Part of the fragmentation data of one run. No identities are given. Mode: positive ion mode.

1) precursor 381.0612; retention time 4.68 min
strong (>30%): 363.0087 335.0276 307.0056 176.0579
medium (5-30%): 189.0211 159.0722 175.0066 353.0117 317.0365 345.0306 161.0593 336.0485 165.1051 207.0004 364.0554 183.1047 289.0015 205.9810 160.0947 188.0363 349.0070 361.0040 291.0942 179.0349 319.0230 131.0631 192.9747 253.1942 181.0733 302.2220 294.9662
weak (<5%): 163.2146 247.1150 362.0470 172.9993 194.9130

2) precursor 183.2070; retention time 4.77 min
strong (>30%): 163.0541 165.0918
medium (5-30%): 123.1131 147.0529 139.0842

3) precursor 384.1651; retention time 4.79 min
strong (>30%): 338.2651 330.9410 174.9650 203.0293 365.0075 317.1468 306.1174 380.9281 183.1432 241.2027 338.8538 331.1534 200.1469 314.1161 336.0970 360.0844 335.0748 360.4018
medium (5-30%): 348.9980 123.0434 312.2963 339.7383 258.1194 369.0844 304.7262 293.0399 337.9610 277.1155 303.1608 175.9554 158.9984 307.2764 355.9981 336.9589 347.0710 366.9324

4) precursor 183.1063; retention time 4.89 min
strong (>30%): 163.1010 133.0695 107.1131 117.0873
medium (5-30%): 145.0639 135.0824 123.0515 119.1352 165.0186 121.0472 139.0549 160.8038 125.1270 118.0621 164.1206
weak (<5%): 151.1155 105.1391 134.1364 171.0219 167.1795

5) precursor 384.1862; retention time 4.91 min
strong (>30%): 365.0332 364.0603 203.0785 336.0969 176.0049 337.1355 335.0063
medium (5-30%): 175.0522 161.0499 347.0811 354.0082 317.0610 366.0626 159.0169 323.1389 367.0958 165.0505 326.1437 338.3971 353.0053 318.0550 191.0180 321.0455 205.0939 295.1170 319.0121 221.0865 355.0302 162.0430 123.0390 181.0305 361.1984 340.2129 345.8668 238.0844 309.1584

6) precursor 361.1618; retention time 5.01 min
strong (>30%): 211.0880 239.0609 285.0622 279.1483 257.1155 343.0887 225.1172 267.1032 301.0916 243.0486 325.1002 197.0818 219.1156 223.0900
medium (5-30%): 237.1044 241.1266 183.1087 251.0923 297.1466 201.1377 344.1528 173.0754 269.1805 229.0435 171.0618 227.1156 245.1202 217.0339 261.0643 249.0891 195.0478 199.0537 220.9664 287.1518 283.1324 210.0231

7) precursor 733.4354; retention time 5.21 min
strong (>30%): 351.0475
medium (5-30%): 305.0383 315.0136 333.0305 525.0273 687.0684 715.0430 352.0219 697.0430 315.9625 670.0370 259.0634 305.9866 507.0349 317.0039 716.0980 276.9755 287.0605 679.1142 505.0312 526.0253 509.9913 497.1004
weak (<5%): 478.9901 487.9612 669.1799 334.9602 637.2362 262.9091 661.1034 534.1993 258.0151 334.0220 595.9615 416.9604 579.0842

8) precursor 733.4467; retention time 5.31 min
strong (>30%): 351.0510 731.3314 715.0855 525.0396 333.0204 315.0322
medium (5-30%): 352.0417 697.0884 716.0272 305.0177 687.0266 717.1086 667.1425 287.1259 669.1552 316.0420 343.0499 510.0420 464.9731 538.5803 349.0607 523.0147 714.0656 478.9998 679.0507 701.0778 713.5827 263.0634 670.9542 695.1614 695.8846 616.6781 557.0200 672.9739 626.9846 539.4960

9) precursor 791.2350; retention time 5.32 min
strong (>30%): 407.0060
medium (5-30%): 408.0240 421.0512
weak (<5%): 391.0675 758.0984 771.9316 389.0036 422.9662 405.0410 771.5903 470.8752 789.4585

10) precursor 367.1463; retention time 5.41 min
strong (>30%): 346.9909 330.9922 319.0534 348.0311 349.0365 190.9991 175.0225 303.0052 321.1064
medium (5-30%): 320.0228 159.1141 163.0692 187.0152 293.0640 350.0378 337.0737 293.9804 161.0218 191.9980 295.0708 345.0646 332.0061 336.0457 338.0292 313.1088 343.1418 165.1576 302.0245 290.1034
weak (<5%): 131.0735 183.1277 177.0509 305.9566 300.9814 303.9984 271.0533

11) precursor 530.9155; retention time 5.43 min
strong (>30%): 387.0063 388.0240 512.9778 514.0049
medium (5-30%): 368.9648 389.0098 397.0206 370.0200 485.0394 512.0021 168.0810 467.0769 409.0716 229.1535 511.0337 343.1394 395.9837 376.2285 503.0290 323.0529 359.0600 403.9581 515.0233 523.6735 340.9964 370.9514
weak (<5%): 340.0254 446.0468 347.1237 495.0155 496.0455 399.0724 492.9620 511.2124 497.0658 510.5232

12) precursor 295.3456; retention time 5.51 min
strong (>30%): 259.0624 277.0605
medium (5-30%): 260.0678 151.0702 278.0591
weak (<5%): 231.0452 276.2548 135.0540 215.0634 206.9917

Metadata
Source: Fungi
Instrument: amaZon X
Preparation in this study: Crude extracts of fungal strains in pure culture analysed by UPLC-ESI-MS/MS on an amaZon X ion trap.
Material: crude extract of pure fungal culture
Method: UPLC-ESI-MS/MS, amaZon X
Setting: root endosphere isolate
Project: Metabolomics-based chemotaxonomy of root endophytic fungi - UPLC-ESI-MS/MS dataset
